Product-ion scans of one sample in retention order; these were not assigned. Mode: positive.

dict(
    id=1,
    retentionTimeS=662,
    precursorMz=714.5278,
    peaks=[(173.1507, 6), (323.2962, 10), (644.4944, 6), (645.5452, 27), (711.4373, 7), (711.5783, 9), (711.6265, 6), (712.5726, 10), (712.6413, 13), (714.5280, 100)]
)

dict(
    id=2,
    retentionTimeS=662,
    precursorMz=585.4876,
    peaks=[(147.1217, 4), (201.1098, 6), (216.1444, 5), (303.2435, 6), (319.2217, 4), (582.5184, 5), (582.6064, 14), (583.5074, 13), (583.5911, 7), (585.4821, 100)]
)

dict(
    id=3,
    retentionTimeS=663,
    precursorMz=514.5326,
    peaks=[(176.0721, 2), (207.1568, 2), (226.9554, 1), (256.2638, 3), (283.2567, 5), (284.2436, 1), (511.5052, 2), (512.4385, 4), (512.4936, 2), (514.5344, 100)]
)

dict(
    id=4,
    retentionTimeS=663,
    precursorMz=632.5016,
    peaks=[(151.0800, 7), (204.1041, 19), (217.1116, 3), (218.1201, 20), (232.1344, 100), (233.1380, 16), (616.4723, 18), (617.4777, 9), (630.4840, 4), (632.5038, 13)]
)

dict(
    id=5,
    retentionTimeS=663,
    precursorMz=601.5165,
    peaks=[(161.1381, 2), (216.1406, 3), (305.2453, 7), (317.2419, 9), (319.2594, 13), (320.2624, 6), (347.2826, 4), (599.5059, 14), (599.6426, 2), (601.5168, 100)]
)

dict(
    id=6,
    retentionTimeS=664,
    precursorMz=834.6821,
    peaks=[(146.9829, 14), (158.9678, 13), (226.9527, 11), (254.1165, 11), (601.5120, 10), (652.6030, 18), (831.5936, 20), (832.5670, 20), (832.6012, 18), (834.6786, 100)]
)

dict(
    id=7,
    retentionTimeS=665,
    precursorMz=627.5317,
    peaks=[(189.0913, 8), (232.1351, 18), (303.2248, 10), (347.2877, 17), (349.1703, 6), (364.1910, 8), (615.4573, 9), (616.4705, 58), (624.6346, 7), (627.5336, 100)]
)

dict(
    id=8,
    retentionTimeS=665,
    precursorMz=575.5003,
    peaks=[(111.0864, 4), (247.2460, 9), (309.2539, 3), (319.2563, 13), (541.4832, 4), (573.5082, 7), (573.5406, 7), (573.5734, 9), (573.6116, 6), (575.4986, 100)]
)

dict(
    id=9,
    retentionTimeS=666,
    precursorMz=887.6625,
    peaks=[(226.9521, 17), (353.2233, 10), (601.5269, 12), (748.6423, 9), (749.5901, 11), (749.6445, 10), (884.7065, 12), (885.6298, 15), (885.6928, 20), (887.6598, 100)]
)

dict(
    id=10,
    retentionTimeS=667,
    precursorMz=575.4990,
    peaks=[(139.1121, 3), (149.1382, 6), (163.1500, 3), (247.2371, 9), (265.2557, 7), (279.2252, 4), (319.2561, 22), (573.5440, 3), (573.6021, 6), (575.5004, 100)]
)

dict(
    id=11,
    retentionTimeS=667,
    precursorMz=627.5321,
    peaks=[(232.1336, 6), (303.2239, 12), (347.2888, 19), (349.1690, 3), (364.1894, 9), (615.4600, 4), (616.4653, 37), (624.6511, 3), (625.6317, 3), (627.5288, 100)]
)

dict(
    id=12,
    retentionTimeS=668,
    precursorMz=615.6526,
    peaks=[(330.2877, 1), (331.2470, 2), (331.2725, 2), (334.2935, 1), (585.5881, 1), (612.4976, 1), (613.5098, 5), (613.6121, 7), (613.6596, 4), (615.6523, 100)]
)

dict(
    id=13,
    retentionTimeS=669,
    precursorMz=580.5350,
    peaks=[(135.1206, 29), (149.1340, 30), (163.1509, 18), (177.1646, 19), (191.1835, 21), (247.2403, 100), (248.2441, 19), (265.2512, 57), (297.2722, 18), (577.5156, 15)]
)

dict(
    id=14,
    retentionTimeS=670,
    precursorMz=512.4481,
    peaks=[(150.1328, 2), (165.0933, 2), (246.1500, 33), (247.1576, 5), (248.1574, 2), (256.2686, 4), (283.2639, 6), (509.4737, 3), (510.5038, 2), (512.4417, 100)]
)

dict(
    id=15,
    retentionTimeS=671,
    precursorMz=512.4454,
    peaks=[(246.1089, 5), (246.1479, 23), (247.1500, 5), (248.1609, 3), (256.2660, 4), (283.2564, 5), (305.2460, 2), (311.2998, 2), (510.4100, 2), (512.4431, 100)]
)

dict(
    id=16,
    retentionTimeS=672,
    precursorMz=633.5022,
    peaks=[(151.0777, 7), (204.0982, 15), (205.1192, 5), (218.1182, 25), (232.1334, 100), (233.1382, 17), (616.4733, 31), (617.4756, 16), (630.4806, 4), (633.5112, 7)]
)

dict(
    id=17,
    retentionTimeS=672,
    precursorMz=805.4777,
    peaks=[(158.9667, 100), (216.1430, 12), (226.9533, 87), (227.9536, 10), (526.2516, 9), (601.5159, 33), (602.5110, 11), (736.6110, 15), (737.6031, 9), (803.5999, 9)]
)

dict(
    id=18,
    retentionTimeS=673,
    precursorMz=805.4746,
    peaks=[(158.9667, 100), (216.1405, 7), (226.9528, 63), (601.5176, 20), (603.5168, 8), (735.5770, 6), (736.6097, 11), (737.6135, 5), (803.5734, 8), (803.6324, 10)]
)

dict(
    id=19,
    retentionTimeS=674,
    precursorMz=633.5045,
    peaks=[(151.0800, 7), (204.1041, 19), (217.1510, 4), (218.1173, 20), (232.1348, 100), (233.1376, 18), (616.4680, 24), (617.4668, 9), (630.4836, 5), (633.5107, 6)]
)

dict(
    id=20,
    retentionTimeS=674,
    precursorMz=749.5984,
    peaks=[(317.1975, 22), (318.2093, 14), (351.2168, 27), (352.2186, 9), (353.2271, 100), (354.2329, 21), (746.5874, 14), (746.8052, 9), (747.5651, 34), (749.6077, 84)]
)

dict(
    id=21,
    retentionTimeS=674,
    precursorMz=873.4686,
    peaks=[(158.9658, 33), (226.8885, 3), (226.9534, 100), (227.9532, 3), (294.9358, 7), (319.2675, 3), (601.4952, 16), (602.5201, 8), (736.6519, 4), (871.6548, 6)]
)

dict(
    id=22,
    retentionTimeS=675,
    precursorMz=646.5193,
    peaks=[(204.1038, 12), (232.1333, 100), (233.1376, 15), (613.6300, 7), (630.4835, 26), (631.4768, 10), (643.6060, 6), (643.6735, 7), (644.6912, 6), (646.5104, 6)]
)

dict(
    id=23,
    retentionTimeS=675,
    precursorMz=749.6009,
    peaks=[(216.1433, 15), (317.2082, 37), (351.2089, 28), (352.2264, 17), (353.2243, 73), (354.2333, 33), (746.5765, 19), (747.5223, 22), (747.5898, 33), (749.5993, 100)]
)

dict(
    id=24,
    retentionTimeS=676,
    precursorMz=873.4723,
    peaks=[(158.9644, 36), (226.9523, 100), (228.9565, 4), (277.2148, 6), (294.9379, 10), (429.2480, 4), (601.5230, 13), (602.5216, 12), (870.8152, 4), (871.6999, 5)]
)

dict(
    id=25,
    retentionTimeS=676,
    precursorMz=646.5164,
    peaks=[(204.1037, 18), (205.1060, 3), (232.1342, 100), (233.1343, 19), (613.6319, 6), (630.4861, 23), (631.4915, 10), (643.6503, 4), (643.6960, 5), (646.5082, 5)]
)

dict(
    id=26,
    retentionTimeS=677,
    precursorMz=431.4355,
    peaks=[(123.0986, 8), (158.9655, 13), (159.0235, 6), (165.0913, 6), (201.1188, 4), (235.2066, 5), (319.3172, 4), (429.2688, 6), (431.4363, 100)]
)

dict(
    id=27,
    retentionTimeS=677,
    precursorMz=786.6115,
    peaks=[(146.9897, 9), (184.0740, 91), (717.5618, 12), (718.6218, 100), (719.6324, 42), (720.5672, 19), (720.6455, 14), (782.8021, 9), (784.6047, 13), (784.6834, 9)]
)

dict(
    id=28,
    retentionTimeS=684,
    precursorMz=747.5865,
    peaks=[(184.0741, 8), (317.2160, 9), (351.2102, 100), (352.2210, 18), (353.2282, 53), (354.2234, 14), (397.3585, 9), (744.6000, 8), (745.5634, 22), (747.5806, 75)]
)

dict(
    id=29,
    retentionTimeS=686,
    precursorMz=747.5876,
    peaks=[(317.2107, 5), (351.2163, 100), (352.2173, 18), (353.2289, 32), (354.2246, 8), (744.5640, 5), (744.6494, 7), (745.5617, 10), (745.6310, 5), (747.5971, 70)]
)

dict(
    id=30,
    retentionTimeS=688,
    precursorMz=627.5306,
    peaks=[(264.2652, 17), (266.2837, 7), (317.2358, 20), (345.2759, 32), (624.5135, 9), (624.5489, 10), (624.5947, 12), (625.5594, 8), (625.6247, 12), (627.5278, 100)]
)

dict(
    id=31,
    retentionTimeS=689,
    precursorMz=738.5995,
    peaks=[(367.2449, 37), (368.2475, 10), (601.5142, 24), (602.5226, 7), (670.6079, 100), (671.6136, 59), (672.6189, 13), (735.5057, 7), (735.5903, 28), (736.5881, 22)]
)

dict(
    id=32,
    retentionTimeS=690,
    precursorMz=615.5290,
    peaks=[(216.1232, 5), (217.1423, 5), (305.2416, 9), (333.2767, 24), (334.2887, 8), (612.6105, 4), (613.4835, 3), (613.5522, 8), (613.6440, 13), (615.5330, 100)]
)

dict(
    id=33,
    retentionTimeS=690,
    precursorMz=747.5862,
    peaks=[(184.0768, 2), (245.1539, 6), (333.1998, 3), (351.2124, 100), (352.2148, 22), (353.2237, 8), (744.5840, 2), (745.5281, 3), (745.5809, 5), (747.5847, 91)]
)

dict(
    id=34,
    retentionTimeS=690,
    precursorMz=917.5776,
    peaks=[(226.9505, 10), (551.2619, 100), (552.2689, 60), (553.2686, 15), (638.2821, 6), (639.2783, 37), (640.2882, 16), (830.5695, 10), (831.5774, 6), (915.7015, 7)]
)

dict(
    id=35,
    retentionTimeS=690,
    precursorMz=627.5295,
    peaks=[(264.2699, 31), (317.2448, 26), (340.3540, 12), (345.2787, 71), (346.2823, 12), (624.6465, 25), (625.5213, 12), (625.5649, 17), (625.6436, 19), (627.5360, 100)]
)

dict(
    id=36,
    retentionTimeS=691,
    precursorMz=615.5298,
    peaks=[(216.1393, 14), (217.1475, 4), (305.2470, 4), (320.2678, 4), (333.2253, 4), (333.2741, 19), (612.6451, 4), (613.5524, 8), (613.6311, 16), (615.5313, 100)]
)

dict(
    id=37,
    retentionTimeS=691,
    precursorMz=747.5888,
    peaks=[(245.1515, 4), (333.2000, 6), (351.2108, 100), (352.2140, 19), (353.2239, 9), (743.5441, 4), (744.5293, 4), (745.5464, 5), (745.6288, 6), (747.5895, 87)]
)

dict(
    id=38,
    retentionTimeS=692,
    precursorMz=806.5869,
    peaks=[(146.9859, 8), (158.9676, 8), (226.9542, 10), (670.4689, 9), (670.6111, 100), (671.5637, 28), (671.6077, 59), (672.6212, 13), (737.6042, 7), (804.6356, 14)]
)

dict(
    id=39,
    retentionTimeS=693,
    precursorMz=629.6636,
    peaks=[(232.1369, 3), (264.2679, 4), (282.2762, 3), (317.2327, 3), (345.2719, 6), (626.6588, 2), (627.5272, 13), (627.6138, 6), (627.6520, 7), (629.6677, 100)]
)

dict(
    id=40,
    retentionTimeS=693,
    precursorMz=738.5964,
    peaks=[(95.0911, 4), (367.2484, 22), (368.2469, 5), (601.5131, 17), (602.5187, 8), (670.6086, 100), (671.6097, 52), (672.6201, 11), (735.5810, 21), (736.5847, 17)]
)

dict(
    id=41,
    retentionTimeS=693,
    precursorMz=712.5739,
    peaks=[(317.2450, 6), (644.5906, 100), (645.3974, 5), (645.5043, 13), (645.5905, 47), (646.5900, 17), (647.5885, 7), (709.6605, 6), (710.5817, 11), (710.6579, 14)]
)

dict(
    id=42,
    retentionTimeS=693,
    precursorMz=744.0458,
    peaks=[(351.1471, 24), (351.2160, 100), (463.3438, 26), (672.6179, 33), (674.6172, 24), (675.5973, 38), (676.6096, 30), (741.6011, 72), (741.6577, 38), (744.0553, 59)]
)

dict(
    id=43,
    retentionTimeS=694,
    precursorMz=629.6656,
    peaks=[(158.9695, 2), (264.2658, 5), (317.2461, 5), (319.2527, 2), (345.2715, 6), (346.2807, 2), (627.5344, 15), (627.6116, 7), (627.6624, 6), (629.6658, 100)]
)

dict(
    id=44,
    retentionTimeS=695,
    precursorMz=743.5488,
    peaks=[(351.1981, 54), (351.2166, 58), (671.6083, 50), (672.6003, 27), (675.5476, 27), (675.5891, 43), (676.6071, 40), (741.5829, 100), (741.7050, 43), (741.7891, 41)]
)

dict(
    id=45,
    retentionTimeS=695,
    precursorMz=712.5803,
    peaks=[(644.4835, 6), (644.5907, 100), (645.4996, 7), (645.5952, 45), (646.5698, 7), (646.6121, 10), (647.5899, 6), (709.6698, 9), (710.6420, 9), (710.6935, 6)]
)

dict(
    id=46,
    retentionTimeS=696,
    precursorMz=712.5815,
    peaks=[(173.1639, 12), (644.4825, 14), (644.5904, 100), (645.5366, 16), (645.5886, 42), (646.6406, 8), (709.5918, 12), (710.6256, 13), (710.6716, 12), (712.5883, 11)]
)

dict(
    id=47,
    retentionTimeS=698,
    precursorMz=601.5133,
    peaks=[(226.9485, 7), (252.2554, 8), (305.1854, 7), (317.2016, 7), (317.2380, 8), (319.2627, 16), (333.3215, 7), (598.5502, 7), (599.5845, 20), (601.5187, 100)]
)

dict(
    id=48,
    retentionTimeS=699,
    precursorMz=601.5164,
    peaks=[(303.2215, 7), (317.2457, 10), (319.2541, 14), (320.2675, 6), (338.3366, 6), (598.6316, 7), (599.5183, 10), (599.5659, 16), (599.6152, 13), (601.5195, 100)]
)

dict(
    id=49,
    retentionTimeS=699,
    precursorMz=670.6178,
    peaks=[(272.1661, 24), (333.3207, 17), (639.6499, 10), (640.6672, 8), (641.5679, 11), (641.6512, 51), (642.6843, 16), (667.6594, 9), (668.6982, 10), (670.6110, 100)]
)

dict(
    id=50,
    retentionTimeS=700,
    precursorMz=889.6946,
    peaks=[(226.9540, 12), (317.2087, 19), (331.2190, 33), (332.2202, 12), (597.4446, 41), (598.4639, 13), (609.4483, 100), (610.3760, 13), (610.4504, 37), (611.4578, 26)]
)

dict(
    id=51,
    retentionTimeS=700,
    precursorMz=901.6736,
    peaks=[(226.9469, 12), (339.1809, 9), (763.6244, 11), (764.6038, 8), (776.5695, 9), (835.6820, 8), (836.7024, 16), (898.7057, 7), (899.7177, 9), (901.6729, 100)]
)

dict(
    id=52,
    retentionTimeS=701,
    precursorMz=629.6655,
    peaks=[(121.1090, 2), (152.1453, 2), (315.2254, 2), (317.2481, 4), (626.6652, 3), (627.4935, 3), (627.5283, 3), (627.5735, 7), (627.6368, 9), (629.6683, 100)]
)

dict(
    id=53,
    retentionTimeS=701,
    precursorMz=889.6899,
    peaks=[(226.9511, 13), (317.2018, 12), (331.2236, 29), (597.4468, 27), (598.4472, 14), (609.4474, 100), (610.4455, 30), (611.4681, 12), (612.4622, 9), (889.6792, 16)]
)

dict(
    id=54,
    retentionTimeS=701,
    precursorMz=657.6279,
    peaks=[(202.0788, 8), (243.1170, 22), (587.4937, 6), (627.6403, 10), (628.6069, 5), (654.6605, 8), (655.4659, 8), (655.5478, 11), (655.6832, 60), (657.6187, 100)]
)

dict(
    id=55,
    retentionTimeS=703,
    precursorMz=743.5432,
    peaks=[(323.2966, 6), (335.2187, 21), (351.2181, 8), (672.5967, 7), (675.6012, 10), (740.6527, 7), (741.5264, 7), (741.5795, 18), (741.6570, 8), (743.5455, 100)]
)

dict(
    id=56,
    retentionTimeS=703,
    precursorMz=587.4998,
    peaks=[(305.2520, 6), (397.3879, 4), (554.4719, 4), (557.4886, 3), (567.4944, 4), (571.4801, 4), (584.5029, 5), (584.6102, 43), (585.6175, 20), (587.4976, 100)]
)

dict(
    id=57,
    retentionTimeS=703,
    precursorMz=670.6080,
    peaks=[(272.1468, 8), (331.2085, 11), (333.2447, 8), (333.2932, 9), (333.3234, 16), (641.6669, 62), (642.6743, 21), (667.6389, 8), (667.6905, 15), (670.6055, 100)]
)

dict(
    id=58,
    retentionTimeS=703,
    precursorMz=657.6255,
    peaks=[(202.0900, 8), (243.1127, 17), (587.5155, 16), (627.6238, 9), (654.6933, 10), (655.4523, 13), (655.5104, 11), (655.6410, 38), (655.6828, 59), (657.6215, 100)]
)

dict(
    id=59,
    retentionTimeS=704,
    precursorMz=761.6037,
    peaks=[(184.0734, 14), (261.1433, 9), (329.2059, 14), (331.2209, 100), (332.2250, 27), (335.3335, 16), (351.2456, 12), (452.3628, 12), (759.6037, 16), (761.6008, 30)]
)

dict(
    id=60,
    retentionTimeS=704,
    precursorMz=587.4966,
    peaks=[(176.0714, 3), (215.9670, 2), (305.2347, 11), (451.2547, 4), (476.9877, 2), (584.4254, 3), (584.5436, 8), (584.6140, 23), (585.6140, 20), (587.4985, 100)]
)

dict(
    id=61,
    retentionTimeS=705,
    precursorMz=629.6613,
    peaks=[(109.0851, 3), (232.1354, 5), (264.2415, 3), (614.6240, 3), (626.5834, 3), (626.6472, 7), (627.5452, 7), (627.6241, 7), (627.6536, 7), (629.6660, 100)]
)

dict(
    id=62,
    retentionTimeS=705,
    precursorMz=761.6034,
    peaks=[(184.0336, 6), (184.0757, 17), (329.2048, 13), (331.2224, 100), (332.2246, 25), (351.2185, 6), (453.3669, 6), (759.5810, 6), (759.6526, 6), (761.6109, 15)]
)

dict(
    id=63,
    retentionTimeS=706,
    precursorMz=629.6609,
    peaks=[(218.1166, 3), (264.1812, 3), (264.2489, 3), (348.3249, 3), (598.5093, 3), (612.5360, 3), (626.5615, 3), (627.5170, 6), (627.6458, 12), (629.6613, 100)]
)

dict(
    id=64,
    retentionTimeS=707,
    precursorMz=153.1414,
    peaks=[(95.0222, 5), (98.0899, 8), (110.0611, 5), (125.0789, 5), (125.1104, 14), (126.1190, 5), (151.1235, 4), (153.1412, 100)]
)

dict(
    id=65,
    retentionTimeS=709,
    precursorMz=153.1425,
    peaks=[(96.0843, 3), (111.1009, 10), (123.0919, 4), (125.1116, 5), (141.0728, 3), (153.1413, 100)]
)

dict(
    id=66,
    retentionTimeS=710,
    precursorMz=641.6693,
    peaks=[(158.9653, 6), (359.3010, 7), (364.3187, 16), (613.6320, 8), (638.6368, 9), (639.4757, 6), (639.5347, 9), (639.5828, 7), (639.6417, 9), (641.6756, 100)]
)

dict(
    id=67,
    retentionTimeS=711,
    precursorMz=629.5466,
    peaks=[(216.1303, 4), (305.2456, 4), (345.2779, 3), (347.2858, 20), (348.2934, 5), (612.6135, 4), (627.5477, 4), (627.5765, 5), (627.6461, 12), (629.5430, 100)]
)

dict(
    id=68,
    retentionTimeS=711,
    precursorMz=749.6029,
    peaks=[(184.0813, 11), (351.2132, 34), (352.2206, 8), (353.1378, 10), (353.2249, 59), (354.2281, 16), (367.2465, 31), (746.5924, 11), (747.5825, 27), (749.6071, 100)]
)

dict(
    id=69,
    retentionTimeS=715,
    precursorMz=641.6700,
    peaks=[(135.0076, 8), (364.3316, 7), (437.1887, 11), (438.1994, 8), (613.6372, 10), (638.6339, 13), (639.4102, 6), (639.6133, 7), (639.6834, 8), (641.6735, 100)]
)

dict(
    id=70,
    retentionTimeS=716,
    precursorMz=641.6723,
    peaks=[(301.2107, 7), (315.2029, 6), (358.3172, 6), (608.5490, 6), (613.6393, 12), (625.5967, 7), (639.5150, 10), (639.5688, 6), (639.6443, 10), (641.6711, 100)]
)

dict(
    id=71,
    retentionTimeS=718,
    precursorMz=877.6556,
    peaks=[(146.9835, 16), (158.9486, 12), (158.9675, 19), (165.0952, 19), (431.2676, 56), (432.2570, 16), (433.2391, 25), (449.2769, 100), (450.2730, 34), (811.6197, 10)]
)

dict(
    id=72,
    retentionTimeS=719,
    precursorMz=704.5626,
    peaks=[(158.9682, 11), (184.0756, 31), (226.9512, 33), (333.2013, 7), (335.2191, 100), (336.2230, 22), (671.6728, 8), (701.5919, 14), (702.6158, 8), (704.5643, 26)]
)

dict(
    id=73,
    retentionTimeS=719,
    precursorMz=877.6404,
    peaks=[(165.0971, 33), (226.9513, 28), (431.1808, 10), (431.2682, 54), (432.2676, 21), (433.2483, 34), (434.2514, 10), (449.2807, 100), (450.2731, 30), (877.6432, 31)]
)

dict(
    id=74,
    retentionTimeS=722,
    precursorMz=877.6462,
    peaks=[(158.9673, 40), (165.0968, 25), (216.1423, 10), (226.9552, 37), (431.2717, 44), (432.2682, 29), (433.2373, 45), (449.2758, 100), (450.2776, 47), (877.6414, 31)]
)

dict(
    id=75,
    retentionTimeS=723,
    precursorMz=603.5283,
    peaks=[(226.9455, 4), (307.2467, 7), (308.2578, 3), (319.2565, 14), (320.2550, 3), (347.2936, 4), (601.5167, 7), (601.5876, 12), (601.6378, 15), (603.5341, 100)]
)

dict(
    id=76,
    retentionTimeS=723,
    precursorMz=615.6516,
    peaks=[(226.9323, 4), (230.1451, 6), (391.3901, 5), (481.2563, 4), (613.6315, 10), (615.6542, 100)]
)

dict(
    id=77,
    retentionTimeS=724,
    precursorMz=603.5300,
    peaks=[(158.9720, 3), (307.2645, 3), (319.2142, 4), (319.2621, 16), (320.2630, 7), (601.4768, 7), (601.5140, 7), (601.5842, 7), (601.6445, 17), (603.5278, 100)]
)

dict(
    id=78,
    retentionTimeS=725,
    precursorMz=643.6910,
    peaks=[(204.1056, 5), (232.1349, 6), (613.6108, 7), (613.6421, 10), (640.4337, 5), (640.5799, 6), (641.4589, 5), (641.5034, 7), (641.6719, 66), (643.6880, 100)]
)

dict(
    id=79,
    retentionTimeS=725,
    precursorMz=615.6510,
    peaks=[(121.1034, 6), (162.0513, 6), (230.1532, 6), (343.9127, 6), (354.3286, 7), (532.4865, 6), (613.4832, 8), (613.5658, 10), (613.6196, 15), (615.6525, 100)]
)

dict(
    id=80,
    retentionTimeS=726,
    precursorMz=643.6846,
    peaks=[(226.9122, 3), (306.2940, 3), (351.1479, 3), (517.2443, 3), (613.6483, 5), (641.3475, 3), (641.4839, 3), (641.5809, 14), (641.6730, 41), (643.6830, 100)]
)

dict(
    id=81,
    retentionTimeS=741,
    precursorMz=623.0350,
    peaks=[(309.9518, 9), (393.9661, 24), (413.9755, 19), (415.9748, 19), (455.9841, 20), (475.9911, 29), (477.9897, 44), (540.0093, 100), (540.9974, 11), (558.0164, 30)]
)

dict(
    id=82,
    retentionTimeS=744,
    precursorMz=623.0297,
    peaks=[(331.9525, 11), (393.9675, 22), (413.9749, 13), (455.9882, 21), (475.9933, 23), (477.9868, 44), (540.0048, 100), (541.0038, 13), (558.0145, 32), (623.0285, 100)]
)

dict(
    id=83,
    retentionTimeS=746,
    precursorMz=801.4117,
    peaks=[(184.0751, 100), (186.0795, 18), (204.0842, 28), (264.2694, 37), (366.1367, 28), (379.0303, 10), (420.0546, 27), (422.0654, 8), (538.5097, 15), (548.5338, 10)]
)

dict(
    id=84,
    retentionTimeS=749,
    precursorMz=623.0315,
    peaks=[(331.9556, 12), (393.9705, 23), (415.9761, 12), (455.9885, 18), (475.9970, 18), (477.9877, 43), (540.0046, 100), (541.0073, 11), (558.0146, 35), (623.0292, 85)]
)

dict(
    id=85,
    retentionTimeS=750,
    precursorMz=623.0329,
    peaks=[(331.9532, 14), (393.9686, 22), (413.9736, 17), (455.9886, 18), (475.9897, 25), (477.9887, 40), (540.0077, 100), (541.0089, 10), (558.0137, 30), (623.0321, 79)]
)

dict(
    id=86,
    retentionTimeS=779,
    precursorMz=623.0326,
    peaks=[(393.9708, 26), (413.9769, 16), (415.9753, 19), (455.9868, 24), (475.9959, 24), (477.9890, 42), (540.0046, 100), (541.0048, 12), (558.0187, 35), (623.0330, 98)]
)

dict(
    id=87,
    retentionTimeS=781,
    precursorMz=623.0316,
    peaks=[(331.9534, 11), (393.9705, 25), (413.9776, 15), (415.9716, 15), (455.9864, 22), (475.9921, 24), (477.9911, 38), (540.0055, 100), (558.0191, 36), (623.0327, 94)]
)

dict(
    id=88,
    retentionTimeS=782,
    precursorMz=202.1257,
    peaks=[(100.0838, 14), (101.0855, 7), (121.1049, 7), (146.9688, 15), (173.9548, 6), (174.0488, 7), (174.0937, 100), (175.0997, 9), (200.1471, 7), (202.1243, 13)]
)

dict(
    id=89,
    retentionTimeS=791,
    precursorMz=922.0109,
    peaks=[(337.0448, 3), (358.1528, 3), (922.0187, 100)]
)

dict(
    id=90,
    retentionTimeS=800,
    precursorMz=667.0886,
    peaks=[(318.8096, 5), (352.9427, 4), (477.9984, 4), (540.0118, 9), (621.8876, 4), (621.9347, 12), (622.0330, 100), (623.0022, 11), (623.0347, 19), (624.0013, 4)]
)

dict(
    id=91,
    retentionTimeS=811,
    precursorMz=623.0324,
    peaks=[(331.9536, 16), (393.9702, 25), (413.9789, 16), (415.9742, 13), (455.9878, 20), (475.9919, 25), (477.9887, 38), (540.0045, 100), (558.0170, 38), (623.0314, 95)]
)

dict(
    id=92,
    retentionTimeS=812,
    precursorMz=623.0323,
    peaks=[(331.9554, 12), (393.9702, 23), (413.9771, 17), (415.9713, 16), (455.9848, 23), (475.9949, 27), (477.9871, 39), (540.0060, 100), (558.0181, 37), (623.0316, 97)]
)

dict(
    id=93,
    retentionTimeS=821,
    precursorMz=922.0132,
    peaks=[(565.9520, 2), (602.0121, 3), (789.9702, 3), (922.0198, 100)]
)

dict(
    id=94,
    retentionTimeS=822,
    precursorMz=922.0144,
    peaks=[(135.0101, 2), (460.0833, 2), (644.0147, 4), (789.9996, 4), (790.9317, 3), (922.0162, 100)]
)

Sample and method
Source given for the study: animalia
Instrument: maXis
Preparation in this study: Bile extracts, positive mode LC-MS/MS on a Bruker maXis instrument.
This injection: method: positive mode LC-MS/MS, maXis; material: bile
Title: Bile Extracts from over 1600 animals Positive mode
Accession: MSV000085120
